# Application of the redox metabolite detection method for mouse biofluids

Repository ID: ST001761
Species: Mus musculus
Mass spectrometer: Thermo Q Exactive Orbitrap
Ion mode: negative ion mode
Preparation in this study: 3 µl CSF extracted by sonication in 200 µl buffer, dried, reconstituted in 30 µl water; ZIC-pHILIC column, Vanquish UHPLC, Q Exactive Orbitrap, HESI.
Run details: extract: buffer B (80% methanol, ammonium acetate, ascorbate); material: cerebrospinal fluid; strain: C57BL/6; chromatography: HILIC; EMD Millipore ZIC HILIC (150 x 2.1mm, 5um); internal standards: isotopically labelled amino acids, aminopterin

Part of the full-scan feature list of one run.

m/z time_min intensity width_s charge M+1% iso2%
152.989 15.38 1.9e4 11 - - -
96.977 15.40 6.7e4 12 - - -
169.123 15.40 3.1e4 59 - - -
93.019 15.40 2.7e4 14 - - -
352.895 15.40 2.4e4 8 - - -
166.023 15.40 2.0e4 33 - - -
96.960 15.40 1.9e4 39 - - -
112.999 15.40 1.8e4 11 - - -
109.029 15.40 1.8e4 11 - - -
362.855 15.43 1.8e4 14 - - -
166.958 15.45 2.7e4 20 - - -
310.902 15.45 2.3e4 4 - - -
247.912 15.45 1.9e4 4 - - -
158.976 15.48 2.0e4 32 - - -
241.035 15.48 1.9e4 6 - - -
344.853 15.50 2.4e4 8 - - -
330.922 15.50 2.0e4 8 - - -
234.945 15.50 2.0e4 10 - - -
96.978 15.53 7.1e4 8 - - -
235.954 15.53 1.8e4 12 - - -
133.066 15.56 1.9e4 41 - - -
201.113 15.56 1.8e4 21 - - -
169.087 15.61 3.0e4 20 - - -
128.997 15.61 2.6e4 136 - - -
93.019 15.63 3.3e4 26 - - -
134.048 15.63 2.9e4 21 - - -
125.025 15.63 1.8e4 9 - - -
196.936 15.63 1.8e4 8 - - -
350.871 15.66 2.1e4 8 - - -
153.031 15.66 1.7e4 17 - - -
112.040 15.71 2.2e4 69 - - -
86.025 15.71 1.9e4 56 - - -
141.056 15.71 1.8e4 23 - - -
187.061 15.71 1.7e4 17 - - -
73.029 15.73 7.9e4 229 - - -
134.986 15.73 1.9e4 8 - - -
220.147 15.76 3.4e4 9 - - -
167.038 15.76 2.4e4 14 - - -
112.999 15.76 1.9e4 26 - - -
234.158 15.78 2.8e4 7 - - -
155.947 15.78 2.5e4 24 - - -
280.207 15.78 1.8e4 11 - - -
136.033 15.81 2.0e4 27 - - -
257.982 15.83 3.1e4 15 - - -
227.072 15.83 2.2e4 3 - - -
173.009 15.86 1.8e4 29 - - -
108.046 15.88 2.1e4 20 - - -
235.905 15.88 1.8e4 9 - - -
284.268 15.88 1.8e4 8 - - -
266.152 15.88 1.8e4 3 - - -
96.978 15.91 6.6e4 6 - - -
306.898 15.91 2.4e4 5 - - -
201.113 15.91 2.1e4 30 - - -
235.954 15.91 1.9e4 12 - - -
236.106 15.91 1.8e4 5 - - -
220.937 15.93 3.3e4 15 - - -
238.889 15.93 2.8e4 11 - - -
127.040 15.93 2.1e4 59 - - -
251.947 15.93 2.1e4 10 - - -
292.892 15.93 1.9e4 11 - - -
199.134 15.93 1.8e4 11 - - -
105.936 15.96 3.1e4 166 - - -
134.047 15.96 2.3e4 6 - - -
410.837 15.96 1.8e4 6 - - -
132.868 15.98 2.1e4 26 - - -
143.035 15.98 2.1e4 33 - - -
166.015 15.98 1.7e4 6 - - -
221.182 16.01 2.2e4 9 - - -
235.121 16.03 4.8e4 71 - - -
392.864 16.03 3.1e4 9 - - -
93.019 16.03 2.9e4 14 - - -
96.977 16.06 6.3e4 11 - - -
134.047 16.06 2.6e4 6 - - -
153.031 16.06 1.9e4 17 - - -
141.056 16.06 1.8e4 21 - - -
408.900 16.06 1.8e4 12 - - -
123.009 16.06 1.7e4 27 - - -
239.140 16.08 3.6e4 21 - - -
414.846 16.08 2.8e4 6 - - -
213.143 16.08 1.7e4 20 - - -
294.180 16.11 3.0e4 27 - - -
169.087 16.11 2.7e4 29 - - -
131.071 16.11 2.0e4 116 - - -
96.985 16.13 2.8e4 26 - - -
296.883 16.13 2.1e4 11 - - -
153.092 16.13 2.1e4 41 - - -
134.047 16.16 2.1e4 11 - - -
112.999 16.18 2.1e4 17 - - -
149.061 16.18 1.9e4 21 - - -
115.004 16.21 8.6e4 9 - - -
105.056 16.21 2.2e4 24 - - -
125.024 16.21 1.8e4 27 - - -
234.945 16.23 2.3e4 8 - - -
116.080 16.23 2.2e4 26 - - -
132.868 16.23 2.1e4 11 - - -
199.098 16.23 2.1e4 32 - - -
167.038 16.23 2.0e4 12 - - -
166.066 16.23 1.9e4 12 - - -
96.977 16.26 7.0e4 8 - - -
292.891 16.26 2.1e4 5 - - -
183.103 16.28 2.5e4 98 - - -
207.139 16.28 2.2e4 50 - - -
154.088 16.28 2.1e4 11 - - -
168.961 16.28 2.1e4 38 - - -
235.905 16.28 1.8e4 6 - - -
139.077 16.28 1.8e4 9 - - -
153.031 16.31 1.9e4 6 - - -
187.061 16.31 1.7e4 30 - - -
134.047 16.33 2.3e4 6 - - -
260.929 16.33 1.8e4 5 - - -
286.922 16.33 1.7e4 12 - - -
157.051 16.36 1.9e4 6 - - -
146.966 16.36 1.9e4 18 - - -
173.009 16.36 1.8e4 9 - - -
133.066 16.36 1.7e4 21 - - -
220.936 16.38 2.7e4 26 - - -
299.044 16.38 1.9e4 9 - - -
183.139 16.38 1.7e4 11 - - -
416.947 16.40 3.3e4 26 - - -
111.045 16.41 2.4e4 32 - - -
96.960 16.41 1.8e4 9 - - -
199.134 16.41 1.8e4 32 - - -
306.985 16.44 7.7e4 9 - - -
364.991 16.44 3.2e4 6 - - -
122.033 16.44 2.7e4 72 - - -
434.843 16.44 2.2e4 12 - - -
197.958 16.44 1.8e4 24 - - -
328.888 16.44 1.7e4 6 - - -
309.174 16.46 1.9e4 6 - - -
154.087 16.46 1.8e4 14 - - -
153.031 16.46 1.7e4 21 - - -
223.134 16.49 1.9e4 12 - - -
362.855 16.49 1.9e4 18 - - -
201.113 16.51 2.1e4 18 - - -
149.061 16.51 1.7e4 11 - - -
169.087 16.54 3.6e4 24 - - -
131.071 16.54 2.4e4 15 - - -
145.087 16.54 1.8e4 36 - - -
93.019 16.56 3.3e4 11 - - -
277.145 16.56 1.8e4 12 - - -
173.082 16.59 2.4e4 27 - - -
165.997 16.59 2.3e4 33 - - -
188.954 16.59 1.9e4 26 - - -
166.066 16.59 1.9e4 21 - - -
292.192 16.59 1.8e4 5 - - -
220.936 16.61 2.8e4 6 - - -
134.047 16.61 2.4e4 12 - - -
169.098 16.61 2.3e4 38 - - -
126.020 16.61 2.3e4 12 - - -
112.999 16.64 1.9e4 30 - - -
146.966 16.64 1.7e4 8 - - -
252.944 16.66 1.7e4 11 - - -
257.981 16.69 4.0e4 23 - - -
152.989 16.69 2.6e4 44 - - -
159.103 16.69 1.8e4 9 - - -
127.051 16.71 1.8e4 9 - - -
187.061 16.74 1.9e4 32 - - -
227.129 16.74 1.9e4 3 - - -
196.936 16.76 2.4e4 26 - - -
74.025 16.76 1.7e4 14 - - -
96.009 16.81 2.1e4 77 - - -
344.853 16.81 1.8e4 9 - - -
167.038 16.81 1.8e4 14 - - -
112.040 16.84 2.2e4 17 - - -
153.092 16.84 2.0e4 35 - - -
211.134 16.84 1.8e4 33 - - -
123.009 16.84 1.8e4 38 - - -
201.113 16.84 1.8e4 8 - - -
121.041 16.86 2.5e4 23 - - -
200.957 16.86 2.2e4 23 - - -
155.947 16.86 1.9e4 11 - - -
93.019 16.89 2.9e4 44 - - -
136.033 16.89 1.9e4 29 - - -
340.862 16.89 1.7e4 5 - - -
329.925 16.91 3.6e4 83 - - -
134.047 16.91 2.9e4 15 - - -
143.035 16.91 2.2e4 32 - - -
276.932 16.91 1.9e4 5 - - -
154.972 16.91 1.7e4 17 - - -
151.051 16.91 1.7e4 24 - - -
111.045 16.94 2.5e4 57 - - -
129.019 16.96 1.2e5 74 - - -
299.044 16.99 1.9e4 8 - - -
169.087 17.01 3.7e4 54 - - -
155.071 17.01 2.8e4 35 - - -
112.999 17.01 2.3e4 14 - - -
167.038 17.01 1.9e4 9 - - -
159.103 17.01 1.7e4 12 - - -
336.868 17.04 4.3e4 41 - - -
294.135 17.04 3.3e4 32 - - -
407.902 17.04 2.7e4 18 - - -
169.098 17.04 1.8e4 14 - - -
314.886 17.06 9.2e4 192 - - -
221.182 17.06 1.9e4 5 - - -
96.977 17.09 6.2e4 12 - - -
330.922 17.09 2.4e4 21 - - -
224.083 17.09 2.3e4 28 - - -
133.066 17.09 2.0e4 72 - - -
362.855 17.14 1.8e4 14 - - -
223.134 17.14 1.7e4 15 - - -
123.045 17.19 1.9e4 9 - - -
227.071 17.21 2.6e4 8 - - -
94.030 17.21 1.8e4 23 - - -
309.174 17.24 2.3e4 5 - - -
199.134 17.24 2.1e4 54 - - -
187.061 17.24 1.8e4 8 - - -
134.047 17.26 2.4e4 8 - - -
143.035 17.29 2.4e4 42 - - -
108.045 17.29 2.0e4 35 - - -
276.932 17.29 1.8e4 6 - - -
159.066 17.32 2.7e4 246 - - -
118.009 17.32 2.5e4 29 - - -
238.889 17.32 1.9e4 17 - - -
149.061 17.32 1.9e4 33 - - -
103.040 17.34 3.0e4 24 - - -
169.123 17.34 3.0e4 15 - - -
196.936 17.34 2.0e4 8 - - -
141.056 17.34 1.8e4 8 - - -
190.919 17.34 1.7e4 6 - - -
297.153 17.37 3.4e4 35 - - -
134.047 17.42 3.3e4 6 - - -
167.038 17.42 2.5e4 11 - - -
157.051 17.42 2.1e4 5 - - -
276.901 17.44 3.8e4 9 - - -
228.205 17.44 2.4e4 21 - - -
292.891 17.44 2.1e4 5 - - -
296.883 17.44 1.9e4 6 - - -
406.903 17.47 1.0e5 170 - - -
170.997 17.47 1.9e4 14 - - -
315.885 17.52 2.4e4 12 - - -
201.113 17.52 1.8e4 20 - - -
153.092 17.52 1.7e4 18 - - -
200.174 17.54 3.6e4 89 - - -
169.124 17.54 2.8e4 8 - - -
212.002 17.54 2.4e4 12 - - -
134.973 17.54 2.3e4 91 - - -
157.051 17.54 2.2e4 6 - - -
93.019 17.54 2.1e4 20 - - -
141.056 17.54 1.8e4 9 - - -
96.977 17.57 6.1e4 8 - - -
288.895 17.57 3.0e4 5 - - -
118.009 17.57 2.6e4 11 - - -
434.844 17.57 1.9e4 4 - - -
166.023 17.57 1.8e4 38 - - -
154.960 17.59 9.6e4 130 - - -
134.047 17.59 3.1e4 8 - - -
96.009 17.59 2.0e4 59 - - -
178.096 17.62 2.6e4 12 - - -
236.105 17.62 2.2e4 5 - - -
252.944 17.62 2.0e4 35 - - -
113.036 17.64 2.1e4 23 - - -
408.900 17.64 2.0e4 8 - - -
310.902 17.64 1.8e4 8 - - -
198.004 17.64 1.8e4 15 - - -
151.076 17.67 1.9e4 17 - - -
125.061 17.67 1.8e4 15 - - -
249.171 17.67 1.8e4 7 - - -
151.051 17.67 1.7e4 11 - - -
257.981 17.69 7.1e4 6 - - -
416.947 17.69 5.6e4 3 - - -
199.098 17.69 2.4e4 109 - - -
112.999 17.69 2.0e4 15 - - -
260.992 17.69 1.7e4 3 - - -
92.025 17.72 2.5e4 97 - - -
184.961 17.72 1.8e4 11 - - -
156.908 17.74 7.9e4 42 - - -
96.977 17.74 6.0e4 9 - - -
117.056 17.74 2.7e4 29 - - -
158.909 17.74 2.7e4 35 - - -
364.992 17.74 1.9e4 6 - - -
93.019 17.77 2.9e4 35 - - -
160.910 17.77 2.9e4 38 - - -
134.047 17.79 2.9e4 8 - - -
157.909 17.82 2.2e4 30 - - -
166.015 17.82 1.9e4 6 - - -
111.028 17.82 1.9e4 6 - - -
197.155 17.82 1.8e4 9 - - -
187.061 17.82 1.7e4 36 - - -
105.056 17.84 1.8e4 62 - - -
239.140 17.89 3.4e4 30 - - -
194.940 17.89 2.8e4 21 - - -
150.002 17.89 2.7e4 63 - - -
436.827 17.89 2.0e4 6 - - -
165.997 17.92 1.9e4 9 - - -
169.087 17.94 3.4e4 53 - - -
223.134 17.94 2.1e4 8 - - -
251.947 17.97 2.7e4 32 - - -
158.976 17.97 1.8e4 39 - - -
168.961 17.99 2.7e4 26 - - -
134.047 17.99 2.5e4 12 - - -
144.030 17.99 1.9e4 6 - - -
157.051 17.99 1.8e4 50 - - -
194.906 18.02 8.7e4 109 - - -
96.977 18.02 5.4e4 12 - - -
198.004 18.02 1.8e4 11 - - -
272.883 18.02 1.8e4 17 - - -
198.990 18.02 1.7e4 50 - - -
149.061 18.04 2.0e4 18 - - -
154.960 18.07 1.1e5 84 - - -
179.056 18.07 2.6e4 15 - - -
112.040 18.07 2.4e4 74 - - -
212.075 18.07 1.9e4 6 - - -
99.045 18.09 2.9e4 127 - - -
224.083 18.09 2.3e4 19 - - -
96.977 18.12 5.8e4 6 - - -
207.139 18.12 2.1e4 20 - - -
167.038 18.12 1.8e4 26 - - -
354.879 18.14 7.7e4 60 1 17 -
152.989 18.14 2.4e4 23 - - -
105.936 18.14 2.3e4 29 - - -
196.936 18.14 1.7e4 30 - - -
127.040 18.17 2.2e4 26 - - -
155.071 18.17 2.2e4 66 - - -
134.047 18.17 2.0e4 9 - - -
92.025 18.17 2.0e4 11 - - -
223.076 18.19 1.8e4 5 - - -
232.937 18.22 3.2e4 24 - - -
145.087 18.22 2.1e4 30 - - -
234.932 18.22 1.9e4 17 - - -
121.041 18.25 2.7e4 97 - - -
199.134 18.27 2.2e4 17 - - -
410.836 18.27 2.2e4 23 - - -
169.098 18.27 1.9e4 6 - - -
125.024 18.30 1.9e4 66 - - -
328.888 18.30 1.9e4 29 - - -
292.916 18.30 1.8e4 6 - - -
96.977 18.32 5.9e4 20 - - -
134.047 18.32 2.6e4 9 - - -
149.010 18.35 2.4e4 69 - - -
221.182 18.37 2.1e4 17 - - -
170.997 18.37 1.8e4 11 - - -
166.015 18.37 1.8e4 24 - - -
131.071 18.40 2.6e4 44 - - -
93.019 18.42 2.9e4 20 - - -
151.051 18.42 1.9e4 15 - - -
198.004 18.45 2.3e4 20 - - -
146.966 18.45 2.2e4 9 - - -
309.174 18.45 1.7e4 4 - - -
276.901 18.47 3.1e4 51 - - -
220.147 18.47 3.0e4 11 - - -
228.205 18.47 1.8e4 14 - - -
194.940 18.47 1.8e4 32 - - -
116.929 18.50 1.1e5 107 - - -
332.897 18.50 4.2e4 30 - - -
86.025 18.50 2.0e4 32 - - -
134.046 18.50 1.8e4 9 - - -
155.071 18.52 2.6e4 12 - - -
134.973 18.52 1.7e4 33 - - -
152.989 18.55 2.2e4 32 - - -
299.888 18.55 2.2e4 6 - - -
112.999 18.55 1.8e4 50 - - -
183.103 18.57 2.4e4 54 - - -
320.896 18.57 1.8e4 9 - - -
151.076 18.57 1.8e4 42 - - -
212.002 18.60 2.3e4 75 - - -
199.134 18.60 1.8e4 6 - - -
194.952 18.65 8.5e4 163 - - -
198.004 18.65 2.0e4 9 - - -
234.933 18.65 1.9e4 9 - - -
255.918 18.65 1.9e4 32 - - -
376.861 18.67 6.1e4 71 - - -
166.066 18.67 1.7e4 8 - - -
134.047 18.70 2.1e4 6 - - -
92.025 18.70 2.0e4 33 - - -
167.038 18.72 1.9e4 24 - - -
123.902 18.75 2.3e4 30 - - -
288.887 18.75 2.2e4 6 - - -
234.945 18.77 4.9e4 58 - - -
178.095 18.77 2.3e4 36 - - -
96.960 18.77 2.1e4 8 - - -
105.936 18.77 1.9e4 15 - - -
130.051 18.77 1.7e4 17 - - -
294.912 18.80 7.0e4 27 - - -
159.066 18.80 2.5e4 54 - - -
166.066 18.80 1.9e4 9 - - -
134.047 18.82 3.6e4 12 - - -
93.019 18.82 3.3e4 11 - - -
96.009 18.82 1.9e4 39 - - -
194.940 18.82 1.8e4 8 - - -
96.977 18.85 5.4e4 8 - - -
395.969 18.87 4.4e4 15 - - -
306.985 18.87 3.3e4 23 - - -
176.942 18.87 3.1e4 145 - - -
296.883 18.90 1.8e4 3 - - -
114.020 18.92 2.1e4 15 - - -
143.035 18.92 2.0e4 23 - - -
117.056 18.95 2.7e4 30 - - -
194.082 18.95 2.6e4 60 - - -
154.087 18.95 2.2e4 33 - - -
151.051 18.95 2.0e4 23 - - -
157.051 18.95 1.8e4 32 - - -
134.047 18.97 2.7e4 6 - - -
155.071 18.97 1.9e4 30 - - -
125.036 18.97 1.8e4 11 - - -
154.947 19.00 6.9e4 11 - - -
396.853 19.00 2.2e4 6 - - -
234.158 19.02 1.9e4 29 - - -
244.906 19.04 4.7e4 42 - - -
316.894 19.05 5.1e4 28 - - -
286.922 19.05 2.9e4 11 - - -
